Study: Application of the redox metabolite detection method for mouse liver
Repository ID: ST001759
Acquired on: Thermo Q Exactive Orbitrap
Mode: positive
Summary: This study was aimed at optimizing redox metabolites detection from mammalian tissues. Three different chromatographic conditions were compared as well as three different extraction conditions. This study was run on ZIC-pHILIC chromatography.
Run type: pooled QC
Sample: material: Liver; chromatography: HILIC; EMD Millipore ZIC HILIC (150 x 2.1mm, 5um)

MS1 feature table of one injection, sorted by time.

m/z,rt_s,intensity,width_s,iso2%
211.012,558,2.5e4,9,-
180.978,558,2.3e4,14,-
240.096,558,2.2e4,15,-
209.978,560,6.5e4,11,-
708.080,560,4.3e4,11,-
226.050,560,3.4e4,9,-
537.041,560,3.2e4,9,-
372.066,560,3.1e4,86,-
360.977,560,3.1e4,58,-
226.097,560,3.0e4,55,-
198.112,560,2.8e4,63,-
203.223,560,2.8e4,51,-
276.960,560,2.0e4,14,-
74.113,560,2.0e4,35,-
242.985,561,5.6e4,18,-
99.055,561,2.1e4,17,-
452.394,561,1.8e4,18,-
520.436,563,2.9e4,39,-
177.025,563,2.4e4,9,-
686.200,563,2.1e4,15,-
457.158,563,2.1e4,15,-
752.513,563,2.0e4,12,-
153.127,563,2.0e4,15,-
533.387,563,1.9e4,14,-
214.032,564,4.2e4,29,-
125.038,564,3.7e4,9,-
326.108,564,3.6e4,11,-
421.014,564,3.5e4,12,-
448.349,564,2.7e4,39,-
170.129,564,2.6e4,14,-
116.002,564,2.4e4,11,-
210.196,564,2.4e4,18,-
133.086,564,1.9e4,15,-
122.006,566,3.7e4,42,-
140.959,567,2.6e4,26,-
274.910,567,2.5e4,21,-
155.154,567,2.0e4,18,-
198.001,567,1.7e4,21,-
186.944,569,5.7e4,30,-
348.089,569,2.7e4,15,-
